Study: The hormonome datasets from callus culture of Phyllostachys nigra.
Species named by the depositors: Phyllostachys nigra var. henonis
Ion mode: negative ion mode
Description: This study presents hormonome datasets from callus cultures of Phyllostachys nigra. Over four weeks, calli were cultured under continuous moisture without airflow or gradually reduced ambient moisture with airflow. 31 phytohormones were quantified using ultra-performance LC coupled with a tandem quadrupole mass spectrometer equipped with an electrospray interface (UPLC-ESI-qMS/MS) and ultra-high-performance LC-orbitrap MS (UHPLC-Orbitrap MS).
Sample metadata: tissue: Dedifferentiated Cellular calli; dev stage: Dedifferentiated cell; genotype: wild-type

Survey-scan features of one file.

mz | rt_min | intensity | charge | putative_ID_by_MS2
289.139 | 6.06 | 1.3e3 | - |
289.039 | 6.08 | 2.3e3 | - |
289.058 | 6.09 | 1.5e3 | - |
291.073 | 6.09 | 3.2e3 | - |
289.112 | 6.11 | 3.8e3 | - |
291.091 | 6.12 | 1.3e5 | - |
291.181 | 6.13 | 1.4e5 | - |
291.172 | 6.14 | 2.4e4 | - |
289.166 | 6.14 | 1.4e6 | - |
290.988 | 6.20 | 1.9e3 | - |
289.179 | 6.25 | 1.5e3 | - |
290.988 | 6.25 | 1.5e3 | - |
291.165 | 6.33 | 8.7e3 | - |
289.155 | 6.33 | 6.0e3 | - |
290.988 | 6.33 | 1.4e3 | - |
291.128 | 6.34 | 5.6e3 | - |
289.113 | 6.35 | 1.4e4 | - |
289.059 | 6.35 | 5.6e3 | - |
289.075 | 6.36 | 7.8e3 | - |
291.181 | 6.38 | 1.0e5 | - |
291.108 | 6.40 | 6.1e4 | - |
289.120 | 6.41 | 3.5e4 | - |
289.179 | 6.41 | 4.9e3 | - |
291.145 | 6.42 | 9.0e4 | - |
291.091 | 6.44 | 6.1e5 | - |
289.166 | 6.45 | 7.3e5 | - |
289.130 | 6.46 | 1.6e5 | - |
291.124 | 6.51 | 1.4e3 | - |
291.052 | 6.52 | 1.0e3 | - |
289.104 | 6.53 | 1.2e4 | - |
289.049 | 6.58 | 1.3e3 | - |
289.182 | 6.61 | 5.8e3 | - |
289.152 | 6.61 | 4.4e3 | - |
289.121 | 6.61 | 3.5e3 | - |
289.144 | 6.61 | 2.1e3 | - |
291.171 | 6.61 | 1.5e4 | - |
289.061 | 6.62 | 3.6e3 | - |
289.076 | 6.63 | 1.1e4 | - |
289.149 | 6.63 | 5.9e3 | - |
289.179 | 6.63 | 5.3e3 | - |
289.104 | 6.67 | 1.1e4 | - |
291.160 | 6.72 | 2.0e3 | - |
289.152 | 6.76 | 2.3e3 | - |
290.988 | 6.77 | 1.7e3 | - |
291.008 | 6.78 | 1.0e3 | - |
291.125 | 6.80 | 2.1e3 | - |
291.053 | 6.82 | 1.5e3 | - |
289.130 | 6.86 | 4.0e5 | - |
291.096 | 6.87 | 5.8e5 | - |
289.083 | 6.89 | 2.1e4 | - |
291.052 | 6.90 | 2.9e3 | - |
289.182 | 6.91 | 7.0e3 | - |
289.179 | 6.91 | 5.1e3 | - |
289.105 | 6.93 | 2.5e4 | - |
289.049 | 6.93 | 3.9e3 | - |
291.145 | 6.93 | 2.1e5 | - |
291.044 | 6.97 | 2.1e3 | - |
289.012 | 6.98 | 1.1e4 | - |
291.123 | 7.01 | 2.8e3 | - |
289.075 | 7.03 | 1.5e5 | - |
291.071 | 7.03 | 7.1e3 | - |
291.109 | 7.08 | 5.2e4 | - |
291.136 | 7.08 | 1.1e4 | - |
289.092 | 7.09 | 1.2e5 | - |
290.987 | 7.11 | 1.8e3 | - |
289.143 | 7.11 | 1.7e3 | - |
289.121 | 7.13 | 4.7e3 | - |
289.050 | 7.18 | 2.6e3 | - |
289.112 | 7.20 | 2.5e3 | - |
291.145 | 7.20 | 2.9e5 | - |
291.181 | 7.20 | 8.1e4 | - |
289.166 | 7.25 | 3.5e6 | - |
291.171 | 7.25 | 6.5e4 | - |
291.099 | 7.25 | 4.4e4 | - |
289.103 | 7.28 | 9.3e3 | - |
291.160 | 7.31 | 1.5e3 | - |
291.091 | 7.34 | 1.7e5 | - |
289.083 | 7.34 | 5.1e4 | - |
289.062 | 7.34 | 1.9e4 | - |
289.120 | 7.37 | 2.8e4 | - |
291.160 | 7.40 | 1.6e3 | - |
291.125 | 7.41 | 1.8e3 | - |
291.073 | 7.42 | 2.1e3 | - |
291.160 | 7.45 | 2.4e3 | - |
141.050 | 7.53 | 4.5e3 | - |
141.067 | 7.53 | 6.5e2 | - |
137.052 | 7.54 | 3.0e3 | - |
137.049 | 7.55 | 3.5e3 | - |
137.035 | 7.57 | 2.5e3 | - |
140.986 | 7.58 | 3.4e4 | - |
137.004 | 7.61 | 2.2e3 | - |
137.097 | 7.61 | 8.4e2 | - |
140.986 | 7.61 | 4.1e4 | - |
136.991 | 7.62 | 2.1e3 | - |
141.017 | 7.63 | 3.6e4 | - |
140.986 | 7.65 | 3.8e4 | - |
137.020 | 7.66 | 1.4e4 | - |
140.986 | 7.72 | 3.5e4 | - |
137.044 | 7.73 | 3.2e3 | - |
137.097 | 7.75 | 1.2e3 | - |
140.986 | 7.75 | 3.6e4 | - |
137.061 | 7.76 | 2.8e3 | - |
137.036 | 7.76 | 2.7e3 | - |
137.061 | 7.84 | 3.4e3 | - |
136.991 | 7.84 | 2.1e3 | - |
140.986 | 7.84 | 3.9e4 | - |
140.986 | 7.87 | 4.1e4 | - |
141.067 | 7.90 | 6.9e2 | - |
140.995 | 7.90 | 5.9e2 | - |
136.974 | 7.92 | 1.3e3 | - |
140.986 | 7.93 | 3.5e4 | - |
141.031 | 7.97 | 3.1e3 | - |
136.999 | 7.97 | 1.2e3 | - |
141.044 | 7.98 | 3.5e3 | - |
141.066 | 7.98 | 1.4e3 | - |
137.061 | 8.01 | 7.6e3 | - |
141.050 | 8.01 | 6.3e5 | - |
140.986 | 8.06 | 3.7e4 | - |
137.019 | 8.06 | 1.5e3 | - |
137.024 | 8.09 | 2.6e5 | - |
137.029 | 8.12 | 1.3e3 | - |
140.986 | 8.17 | 4.4e4 | - |
141.092 | 8.17 | 1.3e4 | - |
136.999 | 8.19 | 1.3e3 | - |
141.031 | 8.19 | 4.0e3 | - |
137.061 | 8.20 | 3.7e3 | - |
136.991 | 8.22 | 2.0e3 | - |
141.002 | 8.23 | 4.6e2 | - |
141.067 | 8.24 | 6.0e2 | - |
137.036 | 8.24 | 3.2e3 | - |
137.097 | 8.25 | 2.4e3 | - |
136.991 | 8.27 | 1.8e3 | - |
141.056 | 8.35 | 3.5e4 | - |
140.986 | 8.37 | 3.4e4 | - |
137.061 | 8.40 | 2.6e3 | - |
137.044 | 8.42 | 1.8e3 | - |
137.049 | 8.45 | 1.3e3 | - |
137.052 | 8.45 | 1.1e3 | - |
141.013 | 8.47 | 5.6e2 | - |
137.036 | 8.50 | 2.8e3 | - |
141.002 | 8.51 | 3.5e3 | - |
140.986 | 8.55 | 4.4e4 | - |
137.097 | 8.57 | 1.5e3 | - |
137.004 | 8.58 | 1.5e3 | - |
141.038 | 8.60 | 4.4e3 | - |
141.092 | 8.62 | 1.5e4 | - |
137.036 | 8.65 | 2.9e3 | - |
141.019 | 8.66 | 1.8e4 | - |
141.056 | 8.69 | 1.3e4 | - |
347.117 | 8.73 | 1.5e4 | - |
347.099 | 8.74 | 9.3e3 | - |
347.147 | 8.75 | 1.0e4 | - |
349.105 | 8.78 | 3.4e4 | - |
349.223 | 8.79 | 2.7e4 | - |
349.115 | 8.79 | 1.7e4 | - |
347.172 | 8.79 | 2.1e5 | - |
349.177 | 8.82 | 1.3e4 | - |
349.133 | 8.83 | 7.6e3 | - |
347.190 | 8.84 | 7.7e3 | - |
347.161 | 8.85 | 6.1e4 | - |
349.151 | 8.86 | 3.0e5 | - |
347.089 | 8.87 | 8.4e3 | - |
347.055 | 8.87 | 1.3e3 | - |
349.214 | 8.92 | 1.3e3 | - |
348.970 | 8.94 | 2.1e3 | - |
347.191 | 9.02 | 1.3e5 | - |
349.163 | 9.04 | 1.6e6 | - |
349.223 | 9.08 | 6.6e4 | - |
347.117 | 9.08 | 2.4e4 | - |
347.227 | 9.08 | 8.4e3 | - |
349.070 | 9.11 | 1.9e3 | - |
347.054 | 9.15 | 1.6e3 | - |
347.125 | 9.18 | 3.5e4 | - |
347.162 | 9.20 | 9.4e3 | - |
349.094 | 9.20 | 4.6e5 | - |
349.187 | 9.21 | 1.7e5 | - |
346.961 | 9.23 | 3.9e3 | - |
349.214 | 9.25 | 1.7e3 | - |
349.162 | 9.36 | 4.1e3 | - |
346.995 | 9.38 | 8.3e4 | - |
347.126 | 9.39 | 2.9e5 | - |
347.135 | 9.41 | 3.8e5 | - |
349.141 | 9.41 | 3.2e4 | - |
347.162 | 9.43 | 8.9e3 | - |
349.214 | 9.45 | 2.6e3 | - |
347.198 | 9.45 | 5.9e3 | - |
347.118 | 9.46 | 4.9e3 | - |
178.994 | 9.52 | 3.4e3 | - |
174.041 | 9.55 | 2.2e3 | - |
179.083 | 9.56 | 1.7e3 | - |
179.056 | 9.58 | 5.0e3 | - |
179.088 | 9.62 | 4.6e4 | - |
174.049 | 9.65 | 1.3e3 | - |
179.014 | 9.65 | 3.4e4 | - |
179.119 | 9.70 | 1.8e4 | - |
179.091 | 9.73 | 5.4e3 | - |
179.108 | 9.74 | 1.7e3 | - |
179.029 | 9.80 | 7.4e2 | - |
174.085 | 9.83 | 9.1e4 | - |
178.978 | 9.85 | 2.5e4 | - |
174.122 | 9.88 | 8.3e3 | - |
179.083 | 9.89 | 1.5e3 | - |
174.096 | 9.90 | 1.6e3 | - |
179.056 | 9.90 | 5.3e3 | - |
174.067 | 9.95 | 7.2e2 | - |
179.035 | 10.06 | 1.3e5 | - |
179.048 | 10.10 | 6.7e4 | - |
179.083 | 10.15 | 1.7e3 | - |
179.002 | 10.19 | 3.1e3 | - |
179.010 | 10.22 | 9.4e3 | - |
179.119 | 10.27 | 2.3e4 | - |
174.096 | 10.30 | 2.0e3 | - |
174.049 | 10.36 | 1.5e3 | - |
174.122 | 10.38 | 5.2e3 | - |
179.072 | 10.43 | 3.3e4 | - |
179.056 | 10.46 | 5.5e3 | - |
179.088 | 10.59 | 6.5e5 | - |
174.085 | 10.62 | 5.4e4 | - |
179.108 | 10.62 | 1.6e3 | - |
174.110 | 10.68 | 1.2e3 | - |
174.056 | 10.71 | 2.3e4 | - | C10H8NO2-
179.029 | 10.83 | 7.2e2 | - |
174.049 | 10.84 | 1.3e3 | - |
179.046 | 10.87 | 2.3e3 | - |
174.041 | 10.90 | 2.6e3 | - |
174.110 | 10.99 | 2.0e3 | - |
179.071 | 11.02 | 3.4e5 | - |
174.122 | 11.03 | 2.3e4 | - |
178.999 | 11.07 | 4.2e3 | - |
179.030 | 11.10 | 6.8e2 | - |
174.077 | 11.15 | 7.2e3 | - |
179.014 | 11.18 | 2.0e4 | - |
179.071 | 11.21 | 3.2e5 | - |
174.122 | 11.21 | 1.7e4 | - |
178.978 | 11.24 | 2.6e4 | - |
174.049 | 11.28 | 1.3e3 | - |
179.087 | 11.28 | 8.3e2 | - |
179.082 | 11.30 | 1.0e3 | - |
173.995 | 11.34 | 1.0e3 | - |
179.035 | 11.37 | 7.4e5 | - |
179.045 | 11.40 | 3.8e3 | - |
179.010 | 11.44 | 6.2e3 | - |
269.114 | 11.52 | 1.4e3 | - |
269.158 | 11.52 | 1.2e3 | - |
269.249 | 11.53 | 1.9e3 | - |
263.129 | 11.54 | 4.6e3 | - |
269.212 | 11.60 | 6.8e3 | - |
269.005 | 11.64 | 1.0e3 | - |
269.151 | 11.65 | 2.9e3 | - |
263.093 | 11.66 | 3.4e4 | - |
269.249 | 11.66 | 1.4e3 | - |
269.059 | 11.66 | 1.2e3 | - |
263.035 | 11.68 | 3.9e3 | - |
263.069 | 11.68 | 2.5e3 | - |
263.104 | 11.69 | 1.5e4 | - |
269.248 | 11.72 | 1.4e3 | - |
262.934 | 11.74 | 1.0e3 | - |
269.159 | 11.78 | 1.2e3 | - |
269.059 | 11.81 | 2.5e3 | - |
269.249 | 11.81 | 1.2e3 | - |
263.140 | 11.82 | 2.7e3 | - |
263.041 | 11.91 | 1.4e3 | - |
269.249 | 11.91 | 1.8e3 | - |
263.125 | 11.94 | 3.0e3 | - |
269.006 | 11.96 | 1.3e3 | - |
262.935 | 12.02 | 1.3e3 | - |
269.067 | 12.03 | 2.6e3 | - |
263.042 | 12.04 | 1.2e3 | - |
269.167 | 12.05 | 7.0e3 | - |
269.151 | 12.05 | 3.4e3 | - |
269.249 | 12.05 | 1.4e3 | - |
269.093 | 12.10 | 1.6e4 | - |
269.078 | 12.13 | 1.5e3 | - |
269.249 | 12.13 | 1.4e3 | - |
263.129 | 12.14 | 4.6e4 | - |
263.113 | 12.16 | 8.0e3 | - |
263.140 | 12.17 | 7.8e3 | - |
269.103 | 12.18 | 1.9e5 | - |
263.087 | 12.20 | 2.2e4 | - |
269.249 | 12.23 | 1.2e3 | - |
269.088 | 12.26 | 5.6e3 | - |
269.176 | 12.28 | 1.4e4 | - |
269.123 | 12.29 | 1.2e4 | - |
269.023 | 12.33 | 1.8e3 | - |
263.150 | 12.33 | 3.0e4 | - |
262.976 | 12.37 | 2.5e3 | - |
269.093 | 12.38 | 7.4e4 | - |
269.159 | 12.41 | 1.0e5 | - |
263.104 | 12.45 | 6.7e5 | - |
269.151 | 12.47 | 3.1e4 | - |
263.035 | 12.48 | 1.4e3 | - |
263.140 | 12.50 | 4.2e3 | - |
269.059 | 12.51 | 2.4e3 | - |
269.249 | 12.51 | 1.6e3 | - |
269.067 | 12.55 | 3.1e3 | - |
263.093 | 12.59 | 5.6e5 | - |
269.006 | 12.63 | 1.1e3 | - |
269.059 | 12.66 | 2.1e3 | - |
263.069 | 12.67 | 6.6e3 | - |
269.150 | 12.69 | 1.5e4 | - |
263.035 | 12.69 | 1.5e3 | - |
269.115 | 12.72 | 1.6e3 | - |
269.046 | 12.72 | 1.8e3 | - |
263.035 | 12.77 | 1.4e3 | - |
269.006 | 12.81 | 1.1e3 | - |
269.249 | 12.82 | 1.4e3 | - |
263.041 | 12.84 | 1.9e3 | - |
269.006 | 12.86 | 9.7e2 | - |
263.129 | 12.87 | 4.4e4 | - |
269.176 | 12.91 | 5.7e4 | - |
262.976 | 12.93 | 1.4e3 | - |
269.060 | 12.93 | 3.1e3 | - |
269.103 | 12.96 | 4.7e4 | - |
269.130 | 12.96 | 1.0e4 | - |
263.035 | 12.99 | 1.5e3 | - |
263.041 | 13.02 | 1.5e3 | - |
269.166 | 13.06 | 8.4e5 | - |
269.175 | 13.11 | 4.7e4 | - |
263.129 | 13.12 | 8.1e5 | - |
269.046 | 13.14 | 1.3e3 | - |
269.151 | 13.16 | 3.4e3 | - |
263.025 | 13.16 | 2.5e3 | - |
262.976 | 13.16 | 1.3e3 | - |
269.139 | 13.19 | 2.7e5 | - |
269.151 | 13.23 | 4.2e3 | - |
268.999 | 13.27 | 5.1e4 | - |
263.041 | 13.32 | 1.7e3 | - |
269.123 | 13.33 | 7.5e3 | - |
263.177 | 13.33 | 1.4e3 | - |
269.068 | 13.37 | 4.8e3 | - |
269.176 | 13.38 | 3.7e4 | - |
263.069 | 13.40 | 4.6e3 | - |
269.159 | 13.41 | 2.3e4 | - |
269.115 | 13.41 | 7.8e3 | - |
263.041 | 13.42 | 1.6e3 | - |
263.035 | 13.47 | 1.6e3 | - |
263.140 | 13.49 | 2.4e3 | - |
269.151 | 13.52 | 2.7e3 | - |
268.999 | 13.53 | 2.1e4 | - |
263.041 | 13.55 | 1.6e3 | - |
269.080 | 13.56 | 4.3e3 | - |
269.151 | 13.57 | 4.2e3 | - |
263.140 | 13.58 | 1.2e3 | - |
269.151 | 13.62 | 3.3e3 | - |
269.176 | 13.64 | 2.9e4 | - |
263.035 | 13.66 | 1.9e3 | - |
269.123 | 13.66 | 9.0e3 | - |
269.115 | 13.68 | 8.2e3 | - |
269.167 | 13.70 | 1.1e3 | - |
262.988 | 13.71 | 9.7e3 | - |
269.151 | 13.75 | 3.0e3 | - |
268.999 | 13.79 | 1.6e3 | - |
263.049 | 13.79 | 2.0e3 | - |
263.069 | 13.80 | 2.4e3 | - |
263.035 | 13.83 | 1.4e3 | - |
262.976 | 13.83 | 1.0e3 | - |
269.082 | 13.85 | 6.8e4 | - |
269.176 | 13.86 | 2.9e4 | - |
263.165 | 13.90 | 7.4e2 | - |
269.151 | 13.91 | 2.6e3 | - |
269.035 | 13.91 | 1.6e3 | - |
269.123 | 13.92 | 9.5e3 | - |
269.115 | 13.94 | 6.9e3 | - |
269.059 | 13.99 | 2.0e3 | - |
263.041 | 13.99 | 1.6e3 | - |
263.035 | 13.99 | 1.3e3 | - |
262.935 | 14.01 | 1.3e3 | - |
269.249 | 14.02 | 1.3e3 | - |
263.056 | 14.03 | 2.0e3 | - |
263.176 | 14.06 | 1.2e3 | - |
268.999 | 14.07 | 1.0e4 | - |
263.035 | 14.07 | 1.2e3 | - |
263.140 | 14.08 | 4.3e3 | - |
263.069 | 14.09 | 1.2e3 | - |
269.082 | 14.11 | 1.4e3 | - |
269.006 | 14.11 | 1.2e3 | - |
263.087 | 14.14 | 4.3e3 | - |
263.035 | 14.15 | 1.3e3 | - |
263.069 | 14.17 | 1.7e3 | - |
268.980 | 14.18 | 1.6e3 | - |
263.041 | 14.18 | 1.5e3 | - |
263.056 | 14.21 | 2.7e3 | - |
269.006 | 14.21 | 1.2e3 | - |
262.934 | 14.23 | 1.1e3 | - |
263.177 | 14.25 | 2.6e3 | - |
269.176 | 14.28 | 3.1e5 | - |
268.999 | 14.30 | 1.3e3 | - |
263.104 | 14.31 | 2.0e4 | - |
269.017 | 14.35 | 1.6e3 | - |
262.935 | 14.35 | 1.4e3 | - |
269.067 | 14.38 | 2.7e3 | - |
263.069 | 14.38 | 1.1e3 | - |
263.035 | 14.39 | 1.4e3 | - |
269.151 | 14.40 | 1.9e3 | - |
269.115 | 14.40 | 1.3e3 | - |
269.130 | 14.42 | 1.7e3 | - |
263.006 | 14.43 | 2.0e4 | - |
269.088 | 14.45 | 1.1e4 | - |
269.123 | 14.45 | 4.0e3 | - |
268.999 | 14.45 | 2.3e3 | - |
